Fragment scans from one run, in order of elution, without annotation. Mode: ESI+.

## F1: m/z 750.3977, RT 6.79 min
176.106:25 194.117:13 196.777:13 213.205:13 216.101:17 253.071:12 276.127:16 305.992:12 313.865:17 329.254:16 335.108:13 387.219:16 387.694:13 388.245:100 389.228:16 389.242:14 505.205:13 512.796:13 517.159:13 653.313:14 693.345:28 694.341:16 705.776:13 709.380:92 710.386:53 711.379:50 712.381:30 743.339:13

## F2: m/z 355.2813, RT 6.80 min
109.106:20 127.977:15 140.956:14 158.965:12 173.082:19 193.023:15 255.111:26 340.174:17 353.252:19 355.280:100

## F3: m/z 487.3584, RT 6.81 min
119.155:6 129.991:5 158.967:8 159.118:7 174.870:7 232.047:7 255.989:7 269.183:5 273.060:7 283.146:6 308.822:5 354.162:8 377.305:5 377.978:7 384.222:7 385.171:7 387.248:5 405.109:9 430.980:5 432.014:8 437.171:7 442.305:6 450.670:8 455.933:7 471.300:6 485.107:7 485.382:7 487.362:100

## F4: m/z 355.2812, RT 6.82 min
95.083:53 128.918:5 209.965:41 222.129:52 303.053:5 304.875:44 324.317:58 353.200:38 355.277:100

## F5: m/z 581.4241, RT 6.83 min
139.043:41 169.065:39 171.835:46 282.122:39 282.279:38 301.202:58 302.210:100 302.240:60 303.220:34 305.150:40 311.293:44 346.777:46 355.275:32 357.153:29 368.217:52 385.195:49 386.050:32 399.182:36 401.173:53 405.791:28 408.204:41 493.382:34 505.301:39 542.196:49 573.672:46 578.358:47 579.351:38 579.776:31

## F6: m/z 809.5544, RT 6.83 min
222.143:12 226.957:17 252.941:11 256.901:11 299.161:17 319.927:15 323.236:14 327.231:13 329.857:11 386.175:15 425.814:11 439.763:12 440.102:15 451.299:12 508.088:16 525.740:16 577.751:17 579.057:17 589.299:15 607.419:12 626.263:11 683.795:15 698.708:15 725.374:17 727.836:11 806.421:11 807.812:12 809.546:100

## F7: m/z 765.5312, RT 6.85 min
107.972:5 116.064:10 135.003:8 158.959:6 173.129:8 197.977:7 236.210:5 281.190:5 299.140:5 302.201:7 387.173:6 391.225:6 394.879:5 414.254:7 417.826:6 433.110:5 440.076:7 474.268:5 475.301:7 495.116:6 505.194:5 525.246:6 559.073:6 569.323:6 597.322:5 687.943:6 711.853:8 765.533:100

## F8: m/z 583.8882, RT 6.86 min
107.970:23 117.065:25 158.959:23 175.143:33 184.887:22 190.087:21 191.023:21 199.132:25 250.957:25 283.260:21 291.214:26 296.190:27 302.205:40 312.188:29 345.173:22 379.190:27 421.823:25 429.283:38 447.291:27 452.213:28 472.826:23 524.467:21 580.336:22 581.094:23 581.387:23 581.857:36 582.366:32 583.897:100

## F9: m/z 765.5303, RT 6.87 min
158.961:8 159.080:7 184.890:6 212.911:6 218.919:5 222.066:6 226.960:6 250.176:6 258.844:6 263.941:7 265.956:6 287.152:7 355.999:6 379.260:7 393.156:5 393.220:7 423.845:7 431.521:6 466.782:6 475.305:6 486.053:6 515.996:6 574.339:6 587.035:6 603.340:5 640.644:6 683.331:5 765.535:100

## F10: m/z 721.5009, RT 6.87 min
154.057:6 158.972:6 184.890:6 225.930:6 226.954:6 242.932:7 292.891:5 298.180:5 309.280:6 359.179:7 363.936:7 383.188:7 391.190:5 394.820:6 431.285:5 444.748:4 453.149:6 454.174:5 525.293:6 548.265:7 548.992:4 552.560:9 631.043:5 653.768:7 656.860:5 691.865:6 711.168:5 721.509:100

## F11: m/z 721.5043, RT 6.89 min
128.956:3 184.886:3 187.107:2 226.954:2 233.924:2 242.850:3 324.206:2 335.863:2 385.198:3 409.149:3 434.200:3 461.675:2 469.478:3 477.712:4 501.064:3 512.800:3 525.289:4 540.306:3 594.092:3 601.240:2 601.391:2 601.435:2 605.062:2 625.600:2 667.118:3 685.873:3 709.795:3 721.507:100

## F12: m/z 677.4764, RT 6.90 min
241.909:4 283.846:4 353.166:6 375.293:4 393.228:5 412.001:5 419.191:4 426.241:5 428.187:5 431.439:5 437.192:5 445.773:4 448.846:6 453.916:5 455.767:5 458.290:7 481.255:7 552.065:4 593.883:4 594.475:5 614.316:4 633.435:5 651.688:5 660.692:5 663.335:4 675.348:5 675.441:4 677.484:100

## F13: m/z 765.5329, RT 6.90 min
182.898:17 197.977:22 273.185:18 299.085:25 321.199:16 338.879:21 347.114:22 354.244:19 365.118:22 367.931:25 371.176:25 371.900:19 374.322:16 378.179:20 399.317:18 464.176:17 486.141:19 492.171:23 533.076:16 565.100:20 587.358:27 660.334:16 675.834:23 699.266:18 709.392:23 763.498:18 763.564:19 765.534:100

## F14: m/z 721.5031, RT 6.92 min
183.232:13 185.077:9 207.137:10 211.072:11 216.918:8 226.953:9 252.884:11 294.993:9 325.236:7 373.276:7 383.220:9 385.171:11 391.170:9 424.767:9 449.163:7 453.297:7 488.100:9 491.298:11 492.741:8 496.828:7 517.155:7 526.283:8 551.116:9 602.422:10 607.115:7 631.238:9 719.495:9 721.508:100

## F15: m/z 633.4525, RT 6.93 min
165.103:3 168.006:4 181.083:4 193.126:3 195.890:5 220.932:4 226.954:3 283.270:6 321.167:5 327.137:4 337.840:4 357.146:3 371.126:3 374.777:4 394.045:4 420.002:4 437.231:4 480.998:4 482.164:4 485.237:5 597.566:5 611.936:3 621.823:3 630.743:4 630.893:3 630.958:3 631.769:3 633.458:100

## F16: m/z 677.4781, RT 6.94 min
220.929:8 226.942:5 233.058:5 246.863:6 252.880:9 299.161:7 307.236:8 309.158:5 342.778:7 345.847:9 349.261:5 367.194:5 377.166:5 385.175:8 387.169:8 429.213:5 435.180:5 435.259:5 464.193:9 481.267:11 494.329:6 499.288:6 540.602:7 614.415:6 617.418:7 632.409:6 668.929:7 677.481:100

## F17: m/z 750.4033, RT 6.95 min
140.958:9 205.947:8 238.906:10 241.062:7 264.922:8 303.997:9 329.254:7 373.057:9 387.218:12 401.197:11 425.243:8 449.188:8 490.186:8 505.216:9 597.240:8 620.925:9 633.180:9 638.284:8 653.303:11 654.361:8 693.358:18 694.356:17 695.345:15 709.381:100 710.386:26 711.383:37 712.368:15 713.370:14

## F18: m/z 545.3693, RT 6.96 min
122.939:76 133.089:100 229.118:92 233.897:64 260.881:66 264.951:72 268.178:60 268.961:60 278.922:74 285.832:60 289.200:84 294.908:68 302.205:70 332.091:78 337.119:80 349.197:62 369.023:60 375.205:42 379.221:74 381.119:78 389.283:54 467.350:66 481.282:82 487.340:78 499.337:52 512.855:76 517.367:54 543.401:64

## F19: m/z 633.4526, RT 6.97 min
107.970:3 117.068:2 133.988:4 144.925:2 184.887:2 225.111:3 288.297:2 324.095:3 329.210:2 341.136:2 394.298:2 407.251:2 437.227:5 438.243:2 460.328:2 477.916:2 493.333:3 503.888:2 544.027:2 570.753:3 573.395:2 584.337:2 589.641:3 607.831:3 612.171:2 631.047:3 631.448:2 633.457:100

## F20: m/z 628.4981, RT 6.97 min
137.032:82 144.078:68 154.029:77 177.106:77 186.900:95 199.093:61 225.933:68 230.122:75 287.260:62 301.133:70 306.866:77 324.123:79 349.189:82 354.858:70 366.904:80 401.173:79 427.207:82 471.235:95 478.225:64 482.242:59 504.809:84 569.280:61 584.828:79 621.807:77 625.400:100 626.281:64 626.346:61 626.386:68

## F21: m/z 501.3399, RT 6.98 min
133.001:33 147.188:35 158.969:20 160.953:28 230.932:27 266.914:19 291.992:20 324.166:25 398.152:17 410.773:33 413.290:17 461.166:26 465.330:34 484.443:23 499.337:19 501.345:100

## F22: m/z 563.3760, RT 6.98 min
107.047:65 133.089:60 151.969:63 158.957:80 185.103:48 226.954:60 281.290:70 309.332:68 310.317:70 311.313:80 312.122:72 346.780:53 347.173:78 349.160:47 395.203:70 459.035:62 461.705:60 468.241:52 487.277:52 495.293:60 515.752:47 543.053:78 545.309:42 560.387:87 561.235:73 561.370:92 561.419:87 563.377:100

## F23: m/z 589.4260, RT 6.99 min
107.964:2 117.091:2 162.046:2 186.884:2 188.892:2 195.094:2 244.865:2 247.147:2 255.034:2 271.329:2 335.276:2 356.134:2 362.965:2 381.165:2 392.111:2 393.216:2 395.239:2 427.207:2 436.430:2 469.046:2 519.184:2 529.387:2 536.537:2 537.187:2 538.226:2 577.310:2 586.499:2 589.427:100

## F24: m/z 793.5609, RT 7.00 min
173.058:21 244.977:23 299.160:25 320.856:39 388.219:19 389.856:17 393.314:20 393.942:20 407.251:24 451.101:27 453.174:30 463.190:29 489.943:26 499.362:20 504.142:18 596.665:23 603.256:18 610.080:27 679.434:19 693.341:20 707.479:19 710.367:22 711.444:31 722.492:21 742.752:19 783.178:18 791.477:23 793.567:100

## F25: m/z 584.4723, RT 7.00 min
107.966:82 133.079:72 172.033:56 176.053:67 177.132:70 184.887:74 226.957:54 252.172:100 252.239:60 262.888:84 284.887:58 366.134:82 374.341:67 388.191:93 392.852:77 401.842:58 407.235:56 429.225:67 431.289:63 437.811:60 437.920:56 472.791:74 513.296:88 542.412:77 543.141:58 565.501:68 581.380:58 582.409:79

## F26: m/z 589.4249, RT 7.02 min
95.081:7 132.044:10 165.044:6 173.076:6 209.006:9 226.948:6 254.148:6 317.904:7 337.093:5 382.211:6 385.180:5 386.167:6 393.188:6 393.220:5 399.186:6 399.687:7 403.208:8 460.875:6 463.181:6 475.791:7 495.147:5 500.196:5 514.230:8 578.340:6 587.285:6 587.372:6 587.874:7 589.429:100

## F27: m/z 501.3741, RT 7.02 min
147.039:3 170.122:5 215.016:4 226.966:4 233.130:3 237.888:3 250.179:4 251.130:3 263.857:3 291.774:4 305.094:3 305.152:8 310.864:3 321.377:3 325.896:4 365.320:3 365.727:4 375.868:4 378.454:4 386.875:2 387.290:2 401.185:3 429.180:3 435.271:4 440.423:3 476.125:4 480.998:2 501.374:100

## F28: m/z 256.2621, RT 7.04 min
113.985:36 128.105:36 143.088:48 144.154:42 149.941:38 157.982:56 189.999:23 224.132:24 228.227:46 256.259:100

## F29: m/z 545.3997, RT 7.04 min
119.083:10 142.845:8 143.012:7 175.101:8 183.094:8 199.166:7 223.992:6 225.269:9 266.102:9 276.848:6 282.242:5 293.183:10 294.972:5 299.157:6 322.270:8 332.189:6 349.186:8 410.861:6 419.960:7 421.071:10 447.278:7 466.326:10 483.309:7 491.032:12 507.670:5 514.478:7 539.921:5 545.398:100

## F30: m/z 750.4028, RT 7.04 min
189.155:7 268.171:7 269.092:8 271.084:8 332.871:10 334.080:7 357.151:7 383.176:8 417.309:7 442.293:7 489.193:11 529.932:7 611.157:7 653.325:9 693.346:21 694.357:13 695.358:10 696.363:8 697.366:8 708.453:7 709.376:100 710.373:48 711.373:54 712.382:35 712.437:7 712.830:9 713.418:7 734.514:8

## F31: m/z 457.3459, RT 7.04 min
99.042:3 134.008:5 151.964:6 169.052:5 183.126:7 184.984:5 187.235:8 201.230:7 222.069:6 237.033:6 241.120:5 256.754:4 259.106:6 261.129:6 262.130:4 280.246:5 321.270:5 349.241:5 349.286:7 387.255:3 390.186:5 399.380:5 433.275:4 439.345:6 447.278:4 447.981:3 455.299:4 457.350:100

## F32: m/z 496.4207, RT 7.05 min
121.092:89 133.083:100 135.054:44 162.944:76 171.071:61 177.113:91 185.133:78 203.061:74 208.109:61 237.058:63 240.916:48 263.944:80 301.147:57 305.163:67 341.264:44 344.160:35 345.043:26 353.188:52 361.325:69 411.285:52 438.220:72 439.228:72 458.357:59 491.080:24 493.319:30 494.257:41 494.487:65 494.558:54

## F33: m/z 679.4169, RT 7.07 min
173.981:6 208.069:6 218.862:5 219.179:7 219.776:4 220.178:7 267.122:5 278.878:5 319.155:5 349.282:11 351.107:5 351.253:7 353.265:14 354.292:5 369.027:6 401.212:7 402.226:5 411.055:6 421.214:5 449.288:6 604.313:5 623.356:5 636.348:5 638.574:6 663.401:6 667.904:4 677.491:17 679.420:100

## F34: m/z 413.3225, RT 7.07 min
105.071:6 124.158:4 132.137:4 143.038:6 165.167:6 217.109:7 241.256:9 245.067:9 262.849:6 274.139:7 327.071:10 331.203:8 336.257:9 371.156:2 410.479:5 413.327:100

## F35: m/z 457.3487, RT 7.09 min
114.956:3 133.960:3 184.894:4 214.049:3 255.836:6 261.130:4 262.127:3 266.135:5 284.726:5 298.311:3 309.907:4 322.156:5 324.809:4 324.884:5 331.258:2 333.082:3 336.232:5 339.334:3 342.167:5 345.969:2 350.795:5 372.238:2 373.168:2 373.272:4 450.484:4 455.338:11 455.419:3 457.349:100

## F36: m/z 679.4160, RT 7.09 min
133.114:23 210.947:21 221.186:14 226.951:11 229.172:17 252.881:16 253.141:17 284.850:18 327.206:15 347.255:11 353.260:15 371.163:31 382.897:15 393.836:11 438.225:13 453.132:13 478.161:12 535.381:10 551.430:17 556.794:13 597.551:11 611.966:17 612.837:13 672.120:13 677.341:12 677.482:40 677.531:24 679.424:100

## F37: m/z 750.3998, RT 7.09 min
147.121:7 299.017:7 301.023:7 333.082:7 371.206:9 391.848:7 414.279:7 449.154:7 489.188:12 509.251:7 523.230:8 607.999:9 631.410:7 632.426:7 634.428:9 653.321:9 654.303:12 672.383:8 678.341:7 693.345:20 693.515:8 695.347:21 696.391:7 709.379:100 710.381:61 711.380:68 712.377:36 713.382:11

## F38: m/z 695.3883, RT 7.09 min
97.061:46 108.047:29 129.993:47 158.957:46 189.092:37 194.009:40 220.935:36 284.827:27 291.884:34 311.096:32 311.291:65 312.296:46 339.319:29 351.168:29 360.176:35 367.206:31 421.263:35 441.305:39 464.163:46 507.160:46 519.883:32 527.458:29 600.386:38 635.561:34 691.457:35 692.469:47 693.474:100 695.378:62

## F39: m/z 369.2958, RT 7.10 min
95.079:16 106.082:23 107.089:13 140.970:14 149.883:9 160.078:13 168.204:2 173.084:14 185.889:21 190.131:16 224.962:19 225.042:7 251.011:17 283.267:19 324.324:16 325.164:20 327.209:15 365.670:7 369.298:100

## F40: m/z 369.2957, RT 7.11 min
119.027:14 173.071:20 196.055:18 240.133:19 259.181:16 281.217:25 283.260:20 299.178:14 304.340:9 327.652:12 328.225:23 369.298:100

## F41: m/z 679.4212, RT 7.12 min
175.017:47 181.067:58 189.048:82 205.120:80 242.842:53 243.131:70 278.909:70 313.270:52 317.135:52 343.988:65 353.263:55 374.958:55 375.294:48 383.146:68 385.187:83 426.246:50 427.253:52 449.433:62 478.744:63 518.994:67 535.326:88 541.825:48 553.399:70 568.820:58 602.735:57 663.392:55 677.368:50 677.480:100

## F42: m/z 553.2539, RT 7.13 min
115.966:4 120.087:4 158.153:5 161.097:5 204.838:4 205.188:5 227.095:4 229.085:4 231.759:4 263.143:5 264.197:4 285.108:8 313.180:14 315.122:4 320.084:5 339.712:4 405.202:4 406.167:4 419.183:14 420.187:13 516.983:5 520.583:5 528.313:4 539.424:5 549.263:6 551.313:4 551.626:4 553.257:100

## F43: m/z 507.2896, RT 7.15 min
98.064:43 105.072:33 123.082:53 133.066:30 151.073:100 152.082:33 161.060:42 178.888:45 179.069:41 180.085:44 197.086:66 198.081:30 223.140:31 224.148:31 225.013:31 232.065:41 253.144:68 274.117:35 325.297:37 335.124:38 344.136:33 351.213:41 364.226:40 366.280:39 450.286:42 463.169:32 505.331:47 507.288:36

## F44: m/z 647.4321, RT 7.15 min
117.063:23 122.102:28 147.118:63 156.030:33 158.967:23 184.889:45 226.792:28 242.929:41 288.182:34 300.160:30 348.161:24 351.235:32 361.114:26 372.166:27 385.234:24 388.287:28 421.717:28 442.305:24 501.150:35 552.304:26 566.146:25 571.406:24 626.542:26 644.444:28 645.369:31 645.551:27 645.748:37 647.437:100

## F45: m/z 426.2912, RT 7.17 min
123.096:45 128.852:55 153.048:100 163.147:85 185.009:94 189.925:85 242.848:77 255.169:72 359.308:64 361.405:45 378.357:60 385.186:64 412.174:66 423.374:79 424.702:25 426.293:62

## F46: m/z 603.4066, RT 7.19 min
129.989:44 164.988:41 185.887:39 236.124:54 277.130:29 280.194:41 283.093:46 286.189:32 288.192:38 301.137:38 312.326:45 346.662:69 350.862:49 365.130:38 413.295:33 429.742:41 430.022:34 445.173:52 469.789:39 474.737:43 475.388:35 492.048:38 534.341:33 537.401:36 538.402:45 543.397:37 601.467:32 603.405:100

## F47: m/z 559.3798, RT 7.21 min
158.959:23 181.115:16 184.892:13 185.079:10 227.128:17 232.778:19 243.103:15 267.836:15 282.273:16 301.213:12 331.178:12 371.118:18 384.339:13 407.847:21 416.153:19 428.336:16 433.940:16 445.282:12 478.322:9 480.427:12 480.806:15 483.774:7 513.351:18 513.405:14 517.287:10 523.225:16 555.339:11 559.372:100

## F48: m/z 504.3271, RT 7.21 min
123.047:21 131.012:20 135.085:24 151.112:21 182.126:22 184.887:28 197.082:24 200.145:19 208.130:22 211.216:30 217.024:19 235.122:29 237.141:19 250.142:25 254.137:27 255.159:22 333.188:35 393.212:34 395.172:22 444.297:70 445.278:25 463.217:20 464.181:21 466.095:24 501.367:50 502.295:22 502.390:100 504.332:38

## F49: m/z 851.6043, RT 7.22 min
158.977:18 211.115:18 242.923:16 243.946:23 305.898:25 313.185:25 315.171:23 320.854:16 324.164:25 325.268:18 362.932:15 367.191:19 369.298:28 387.828:17 407.067:18 413.331:22 421.260:15 422.842:26 425.273:18 449.184:17 459.310:17 537.391:17 538.384:16 553.389:16 554.927:25 680.998:16 692.635:15 851.602:100

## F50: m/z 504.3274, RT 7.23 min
107.047:48 107.089:30 135.082:40 144.078:50 145.107:40 164.066:32 182.134:43 185.084:49 190.119:45 194.095:34 197.079:39 276.156:38 318.128:37 360.920:36 365.149:39 371.158:31 388.247:30 389.259:30 390.186:69 392.206:53 444.302:89 446.294:31 463.192:37 481.185:34 501.385:58 502.311:59 502.378:50 504.334:100

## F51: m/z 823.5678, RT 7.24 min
158.961:37 184.898:16 226.943:17 261.940:23 289.105:19 293.133:17 336.235:14 357.145:20 371.236:16 421.896:17 423.271:15 449.217:21 460.290:16 476.334:14 482.754:16 498.323:18 499.826:16 507.097:17 514.365:15 527.320:22 560.317:15 564.749:16 613.108:14 638.826:19 679.222:19 726.601:17 749.255:17 823.567:100

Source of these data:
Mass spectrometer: maXis
Sample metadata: material: natural product library compound MLS001140934; run type: standard; method: Bruker maXis qTOF, positive ESI, C18 reversed phase LC-MS/MS
Study: NIH Natural Products Library
